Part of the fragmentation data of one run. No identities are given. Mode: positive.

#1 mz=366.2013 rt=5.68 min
Moderate, 5 to 25%: 173.098 175.072 194.103 195.079 212.097 214.092 233.110 246.091 248.120 268.210 287.225 326.121 348.175 348.269 366.202
Intense, over 25%: 213.088 232.092 247.117

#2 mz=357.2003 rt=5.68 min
Moderate, 5 to 25%: 178.081 187.110 190.081 207.118 209.096 213.086 223.118 224.199 236.211 248.215 251.053 258.090 331.152 343.203 355.057
Intense, over 25%: 265.159 276.169 357.196

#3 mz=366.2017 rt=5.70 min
Moderate, 5 to 25%: 171.080 175.072 197.135 213.083 214.092 225.083 233.095 239.105 248.117 256.119 257.225 273.109 284.122 284.288 346.150 348.176
Intense, over 25%: 232.095 247.116

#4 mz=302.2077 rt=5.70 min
Moderate, 5 to 25%: 165.978 170.105 183.118 184.127 201.163 203.076 209.133 219.981 225.074 227.182 241.234 255.224 256.178 263.204 268.014 272.017
Intense, over 25%: 240.230 300.268

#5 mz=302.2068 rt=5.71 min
Moderate, 5 to 25%: 185.102 189.119 192.180 197.093 199.148 203.099 240.152 241.237 244.030 244.197 247.193 255.173 255.212 256.216 284.227 296.344
Intense, over 25%: 240.228 300.265

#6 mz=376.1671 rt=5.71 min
Faint, up to 5%: 217.129 230.114 235.134 242.100 243.101 266.126 276.065 297.076 303.130 343.142 357.135 360.176 360.274
Moderate, 5 to 25%: 215.086 245.112 358.159 376.167
Intense, over 25%: 244.112

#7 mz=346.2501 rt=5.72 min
Faint, up to 5%: 197.097 211.147 263.165 266.162 266.184 270.146 283.191
Moderate, 5 to 25%: 201.146 262.157 265.176 298.215 299.218 344.232
Intense, over 25%: 200.143 264.173 346.250

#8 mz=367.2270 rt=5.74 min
Moderate, 5 to 25%: 175.150 197.136 201.164 202.048 215.184 224.082 229.193 232.090 239.146 247.116 258.229 267.115 268.117 321.222 323.243 365.212
Intense, over 25%: 187.146 257.222

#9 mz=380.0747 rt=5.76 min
Faint, up to 5%: 197.086 250.081 297.241 312.195 313.015
Moderate, 5 to 25%: 170.069 185.097 195.082 214.094 216.088 217.101 229.100 230.116 231.113 344.081 346.129
Intense, over 25%: 167.991 213.089

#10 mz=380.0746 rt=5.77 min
Moderate, 5 to 25%: 183.081 195.076 214.095 219.118 230.103 243.101 246.091 247.113 265.132 317.127 327.119 332.139 360.141
Intense, over 25%: 167.992 213.089 216.092 229.096 231.114

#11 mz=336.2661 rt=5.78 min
Faint, up to 5%: 174.084 193.121 199.145 239.163 256.199 258.187 271.212 273.214 287.112 301.214
Moderate, 5 to 25%: 238.159 243.204 252.199 253.195 255.192 289.215
Intense, over 25%: 254.188 336.266

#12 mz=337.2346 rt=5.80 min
Faint, up to 5%: 193.120 213.164 218.156 227.959 233.085 238.167 253.169 317.168 321.199
Moderate, 5 to 25%: 232.076 240.170 243.210 255.202 256.199 271.209 289.213 302.213
Intense, over 25%: 254.189

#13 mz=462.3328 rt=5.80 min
Moderate, 5 to 25%: 171.077 210.186 211.133 218.109 256.166 327.141 360.173 378.185 459.328
Intense, over 25%: 173.082 217.106 225.091 244.111 255.157 345.148 356.288 445.246 446.242

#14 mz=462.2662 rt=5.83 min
Faint, up to 5%: 199.093 257.188 273.167 317.197 383.199 427.231
Moderate, 5 to 25%: 211.132 218.108 256.159 346.156 356.294 401.216 446.243
Intense, over 25%: 173.081 217.106 255.158 345.153 445.239

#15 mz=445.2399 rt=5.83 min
Faint, up to 5%: 217.073 221.075 237.135 251.116 273.177 317.194
Moderate, 5 to 25%: 174.084 211.133 218.109 256.155 315.203 346.152 383.191 445.237
Intense, over 25%: 173.080 217.105 255.159 345.152

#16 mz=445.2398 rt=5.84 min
Faint, up to 5%: 175.114 177.087 309.132 319.135 357.040 364.166 366.014
Moderate, 5 to 25%: 174.086 211.136 218.109 256.160 273.166 345.150 401.214
Intense, over 25%: 173.082 217.106 255.156 445.239

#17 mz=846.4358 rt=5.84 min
Faint, up to 5%: 199.115 263.125 397.199 417.214 433.236
Moderate, 5 to 25%: 282.143 807.997
Intense, over 25%: 281.135 415.208 416.211 437.190

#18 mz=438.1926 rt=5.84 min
Moderate, 5 to 25%: 178.090 194.066 207.082 213.088 225.089 237.091 249.109 303.117 315.132 328.161 355.183 371.117 375.264 387.294 419.164 422.173 423.238
Intense, over 25%: 438.193

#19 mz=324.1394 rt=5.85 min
Moderate, 5 to 25%: 162.089 171.036 175.152 195.195 223.076 223.143 240.102 244.161 249.097 263.172 268.193 278.151 279.118 281.180 282.296 306.178
Intense, over 25%: 243.158 322.246

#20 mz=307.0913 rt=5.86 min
Faint, up to 5%: 224.141
Moderate, 5 to 25%: 173.104 180.995 184.195 191.084 197.134 198.081 203.179 207.008 208.998 209.988 210.980 212.155 257.199 259.207 305.216
Intense, over 25%: 179.992 207.986

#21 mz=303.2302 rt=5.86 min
Moderate, 5 to 25%: 165.982 171.099 180.000 183.128 199.142 200.155 220.161 226.161 240.227 241.230 257.180 287.195 301.270
Intense, over 25%: 193.122 201.166 205.119 255.204 257.225

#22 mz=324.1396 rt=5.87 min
Moderate, 5 to 25%: 181.101 183.109 193.097 195.081 200.120 203.149 222.114 223.076 224.083 239.180 241.175 287.143 291.114 322.218 322.249
Intense, over 25%: 240.166 243.160 281.186

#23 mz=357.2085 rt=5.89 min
Moderate, 5 to 25%: 177.025 181.107 189.165 207.190 211.149 233.115 256.211 258.111 273.221 274.228 275.135 276.202 277.180 341.131
Intense, over 25%: 176.027 200.145 276.171 357.208

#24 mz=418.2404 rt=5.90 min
Moderate, 5 to 25%: 174.083 195.114 211.130 213.136 252.043 270.059 296.206 319.117 320.191 334.961 399.046 401.152 402.219 416.278
Intense, over 25%: 173.080 255.157 273.170 401.211

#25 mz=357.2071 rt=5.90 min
Moderate, 5 to 25%: 181.077 192.145 196.120 225.148 243.172 247.150 256.213 258.111 275.128 276.226 277.180 278.187 339.220 340.260
Intense, over 25%: 176.027 200.143 276.174 357.208

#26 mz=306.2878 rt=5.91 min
Faint, up to 5%: 207.185 207.986 225.213 304.293
Moderate, 5 to 25%: 224.210
Intense, over 25%: 306.288

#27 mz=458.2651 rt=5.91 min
Faint, up to 5%: 209.092 223.112 267.167 358.154 361.171
Moderate, 5 to 25%: 266.163 344.204 360.171
Intense, over 25%: 244.109 265.156 343.202

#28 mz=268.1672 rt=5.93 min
Faint, up to 5%: 177.127 192.090 194.072 209.146 211.146 214.073 215.823 247.084 254.094
Moderate, 5 to 25%: 195.141 204.097 205.103 206.108 216.087 237.090 243.095
Intense, over 25%: 215.085 233.096

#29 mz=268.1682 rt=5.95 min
Moderate, 5 to 25%: 165.065 178.082 180.100 182.102 190.072 200.107 203.081 203.116 209.093 217.193 228.089 237.088 238.065 268.172
Intense, over 25%: 205.101 215.085 216.089 233.100

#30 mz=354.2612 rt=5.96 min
Faint, up to 5%: 189.161 213.161 229.192 230.197 239.141 245.121 246.233 256.165 275.223 291.233 304.050 309.127
Moderate, 5 to 25%: 199.146 245.225 256.212 274.222
Intense, over 25%: 255.210 273.218

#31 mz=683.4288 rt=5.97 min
Faint, up to 5%: 313.215 331.123 343.129 348.251 355.218 359.216 369.171 387.186 405.195 679.452 680.453 681.454
Moderate, 5 to 25%: 351.193 354.210
Intense, over 25%: 353.211

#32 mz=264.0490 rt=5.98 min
Moderate, 5 to 25%: 168.994 169.987 174.039 178.075 184.128 189.069 190.080 202.070 206.099 211.144 217.101 232.086 235.109 246.107 247.083 248.081 251.165
Intense, over 25%: 167.993

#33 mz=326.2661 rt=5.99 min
Moderate, 5 to 25%: 181.178 185.091 208.169 209.049 210.124 214.173 232.077 243.141 246.122 280.162 281.183 282.245 283.166 310.212
Intense, over 25%: 180.174 226.179 231.076 324.264

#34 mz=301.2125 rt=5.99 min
Faint, up to 5%: 165.069 195.114 211.205 213.160 224.155 283.279
Moderate, 5 to 25%: 184.119 197.130 211.146 212.148 223.111 253.193 254.196 255.208 270.269 282.278
Intense, over 25%: 268.261 269.266

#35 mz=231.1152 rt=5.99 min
Faint, up to 5%: 191.081 202.077 205.098 218.074 218.107
Moderate, 5 to 25%: 195.119 228.096 229.099
Intense, over 25%: 215.083 216.091 217.094

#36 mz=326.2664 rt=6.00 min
Moderate, 5 to 25%: 171.119 178.082 180.196 199.962 208.083 211.134 213.095 216.094 226.179 227.186 231.078 249.088 265.154 281.186 293.193
Intense, over 25%: 180.172 240.230 324.264

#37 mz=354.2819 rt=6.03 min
Moderate, 5 to 25%: 185.132 188.100 192.096 199.147 231.206 246.232 247.231 256.217 270.220 274.225 291.231 301.216 305.131 319.218 352.295
Intense, over 25%: 245.225 255.211 273.223

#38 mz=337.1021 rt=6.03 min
Intense, over 25%: 173.097 176.066 181.121 194.075 203.053 210.128 213.162 215.140 256.164 256.214 261.216 273.219 291.235 297.119 311.057 317.200 320.143 337.101

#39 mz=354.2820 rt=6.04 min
Moderate, 5 to 25%: 173.133 189.162 193.102 193.117 196.094 199.148 237.092 243.216 245.158 266.967 274.224 291.225 293.185 335.136
Intense, over 25%: 245.223 255.209 273.217 352.296

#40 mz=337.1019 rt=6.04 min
Intense, over 25%: 188.111 188.147 194.102 197.128 205.127 210.136 222.062 223.128 229.093 245.220 252.175 254.192 255.219 256.253 257.184 291.235 315.122 335.256

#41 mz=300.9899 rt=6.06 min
Faint, up to 5%: 199.110 223.111 281.192 283.279 284.293
Moderate, 5 to 25%: 165.977 193.121 197.131 201.159 240.232 253.190 255.210 257.224 269.020 269.267 282.275
Intense, over 25%: 268.262 300.990

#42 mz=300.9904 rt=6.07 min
Faint, up to 5%: 269.028 282.272
Moderate, 5 to 25%: 165.973 171.117 193.123 201.161 211.145 220.168 240.231 249.131 253.095 253.191 255.207 257.227 268.007 269.262
Intense, over 25%: 268.263 300.990

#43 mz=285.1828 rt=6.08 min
Moderate, 5 to 25%: 171.120 184.115 187.083 192.090 193.095 196.086 207.145 239.184 283.198
Intense, over 25%: 185.091 185.129 197.095 197.127 224.120 225.125 226.129 240.231 252.147

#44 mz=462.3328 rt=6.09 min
Faint, up to 5%: 187.111 209.099 223.109 237.165 239.175 353.186 357.305 360.171 363.151 447.206
Moderate, 5 to 25%: 244.109 257.186 266.160 344.206 356.289 462.331
Intense, over 25%: 265.157 343.202

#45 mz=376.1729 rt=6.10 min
Intense, over 25%: 178.092 195.119 216.098 221.132 223.077 230.094 233.095 243.075 244.113 245.092 258.124 271.203 272.011 294.186 339.123 358.110 358.159 374.261

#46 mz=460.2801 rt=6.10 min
Faint, up to 5%: 237.163 245.105 267.161 286.248 357.293
Moderate, 5 to 25%: 229.103 257.189 266.158 344.206 356.291 360.175 376.165
Intense, over 25%: 265.157 343.202

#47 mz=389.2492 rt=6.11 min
Faint, up to 5%: 183.115 209.097 215.122 223.110 232.077 235.109 242.192 266.161 289.230 290.213 308.200 309.206 344.208 369.130 387.153
Moderate, 5 to 25%: 265.156 343.203
Intense, over 25%: 389.248

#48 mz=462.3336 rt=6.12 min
Faint, up to 5%: 223.113 312.151 405.119
Moderate, 5 to 25%: 187.112 213.163 215.143 241.193 245.113 257.189 357.303 360.175 362.176 460.273
Intense, over 25%: 265.158 266.160 343.201 356.292 462.331

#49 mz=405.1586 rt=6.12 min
Faint, up to 5%: 161.061 223.103 227.110 270.189 274.203 287.029 305.161 321.190 327.238 346.126 371.155 376.081
Moderate, 5 to 25%: 326.244 351.130 387.145 388.151
Intense, over 25%: 369.138 405.158

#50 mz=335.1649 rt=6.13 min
Intense, over 25%: 175.149 187.147 209.093 209.133 210.094 215.179 227.073 227.139 232.179 237.091 252.171 253.178 254.192 255.120 271.194 274.180 287.219 313.144

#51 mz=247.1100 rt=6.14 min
Moderate, 5 to 25%: 192.093 202.078 215.089 217.099 220.117 228.093 229.097 231.113 232.116 233.135
Intense, over 25%: 203.087 204.091 205.095 216.094 219.113 231.076 232.088 247.109

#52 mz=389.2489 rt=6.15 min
Faint, up to 5%: 187.103 205.118 207.146 244.112 248.021 263.068 290.178 307.187 308.198 312.249 369.164 374.154
Moderate, 5 to 25%: 215.122 266.161 343.200 344.203
Intense, over 25%: 265.157 389.248

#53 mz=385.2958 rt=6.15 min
Moderate, 5 to 25%: 178.073 193.103 194.112 209.097 215.084 231.120 233.108 249.119 255.207 270.158 279.164 282.188 369.143 383.301
Intense, over 25%: 258.145 265.156 283.196 343.205

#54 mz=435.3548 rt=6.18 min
Moderate, 5 to 25%: 238.167 244.201 255.168 262.218 300.234 335.144 372.295
Intense, over 25%: 272.198 273.186 290.208 290.243 292.257 318.255 320.144 335.266 336.247 352.175 435.354

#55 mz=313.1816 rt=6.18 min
Moderate, 5 to 25%: 184.082 188.117 195.111 205.163 211.203 214.162 227.027 233.132 234.098 242.159 252.238 255.201 269.185 269.261 295.902
Intense, over 25%: 253.196 268.260 282.277

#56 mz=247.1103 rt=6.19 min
Moderate, 5 to 25%: 189.069 202.077 205.096 215.083 217.102 220.118 228.093 230.105 232.124 233.089 245.093
Intense, over 25%: 203.084 204.093 219.117 229.099 231.080 232.086 247.112

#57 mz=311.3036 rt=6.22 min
Faint, up to 5%: 180.139 185.023 203.084 206.121 217.054 225.160 229.142 235.113 242.187 243.256 246.200 252.063 298.256
Moderate, 5 to 25%: 242.249 269.265
Intense, over 25%: 268.262 282.276 283.280

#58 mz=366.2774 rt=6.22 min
Faint, up to 5%: 202.155 229.134 231.075 241.194 258.132 259.032 268.167 272.137 287.186 351.144 364.293 366.277
Moderate, 5 to 25%: 228.136 244.109 283.190 285.202 364.200
Intense, over 25%: 284.198

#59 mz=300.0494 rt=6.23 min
Moderate, 5 to 25%: 173.129 185.135 197.132 199.145 214.162 225.163 227.179 240.229 250.066 255.212 298.254
Intense, over 25%: 211.148 223.145 249.059 253.194 282.039 283.038 284.048

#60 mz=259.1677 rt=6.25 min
Moderate, 5 to 25%: 170.101 171.075 244.127
Intense, over 25%: 175.077 176.110 177.067 181.097 183.119 184.093 185.133 211.146 212.146 213.161 217.091 231.104 232.109 257.187 259.172

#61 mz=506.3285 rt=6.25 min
Moderate, 5 to 25%: 167.998 207.141 212.138 213.110 221.075 223.105 289.219 308.176 318.142 332.162 339.237 340.215 378.185 421.255 504.358
Intense, over 25%: 211.130 229.154 506.321

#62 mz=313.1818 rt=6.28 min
Moderate, 5 to 25%: 185.136 187.107 195.077 208.119 230.190 242.244 266.099 283.002 283.282 284.279 295.053 296.252 297.035 297.219 298.036
Intense, over 25%: 268.262 269.263 282.278

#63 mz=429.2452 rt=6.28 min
Faint, up to 5%: 389.150
Moderate, 5 to 25%: 179.079 230.064 346.157 347.159 350.252 351.129 351.149 369.139 387.146 388.153 406.163 407.147 427.168 427.344
Intense, over 25%: 350.188 405.161 423.167

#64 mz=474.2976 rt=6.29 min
Faint, up to 5%: 187.111 223.111 224.116 374.150 431.220 474.295
Moderate, 5 to 25%: 266.160 344.207 430.221
Intense, over 25%: 265.157 343.203

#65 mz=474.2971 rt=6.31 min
Faint, up to 5%: 209.093 223.109 267.163 432.223
Moderate, 5 to 25%: 266.159 344.206 431.220
Intense, over 25%: 265.157 343.204 430.217

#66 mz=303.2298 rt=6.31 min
Moderate, 5 to 25%: 173.130 175.154 193.120 195.117 205.107 211.149 215.146 220.130 220.167 229.101 229.159 233.150
Intense, over 25%: 183.113 201.165 202.165 257.227 258.231 266.137

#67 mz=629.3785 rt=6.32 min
Faint, up to 5%: 188.112 227.142 269.187 317.203
Moderate, 5 to 25%: 316.196
Intense, over 25%: 187.111 315.193

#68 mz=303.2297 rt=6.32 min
Moderate, 5 to 25%: 177.100 181.095 185.138 187.149 188.052 194.122 213.168 215.146 221.194 227.081 231.142 243.178 258.228 259.197 286.223
Intense, over 25%: 201.163 255.207 257.227

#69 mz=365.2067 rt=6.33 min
Faint, up to 5%: 227.085 267.175 284.224 345.121
Moderate, 5 to 25%: 178.084 217.087 218.104 228.089 229.095 230.092 231.094 246.129 283.190 286.156 353.149
Intense, over 25%: 244.111 245.118 365.206

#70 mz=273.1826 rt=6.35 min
Moderate, 5 to 25%: 169.095 173.132 178.067 181.052 184.129 190.122 198.132 200.144 202.129 210.143 211.141 215.139 256.267 260.122 261.157 270.322 271.279
Intense, over 25%: 271.315

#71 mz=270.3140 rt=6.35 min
Faint, up to 5%: 169.093 181.078 187.106 193.108 197.130 199.143 203.149 208.133 215.144 253.101 254.110
Moderate, 5 to 25%: 181.109 210.129 211.128 212.135 254.017 268.173
Intense, over 25%: 270.314

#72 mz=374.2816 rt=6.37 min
Faint, up to 5%: 196.123 207.082 225.193 226.044 228.173 262.119 266.067 291.190 358.132
Moderate, 5 to 25%: 200.144 214.160 290.196 293.205 354.313 372.266 372.316
Intense, over 25%: 292.203 374.280

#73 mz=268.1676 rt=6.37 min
Moderate, 5 to 25%: 166.078 169.178 185.114 193.093 194.102 196.129 199.100 208.169 210.086 211.136 215.085 216.093 225.144 237.083 249.163
Intense, over 25%: 179.094 210.126 268.167

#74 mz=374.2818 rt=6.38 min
Moderate, 5 to 25%: 200.143 214.158 215.161 223.051 228.172 229.177 255.213 267.065 268.058 272.013 290.191 293.204 294.146 316.134 372.267
Intense, over 25%: 266.062 292.204 374.282

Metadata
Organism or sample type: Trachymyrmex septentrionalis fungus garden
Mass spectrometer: maXis
Run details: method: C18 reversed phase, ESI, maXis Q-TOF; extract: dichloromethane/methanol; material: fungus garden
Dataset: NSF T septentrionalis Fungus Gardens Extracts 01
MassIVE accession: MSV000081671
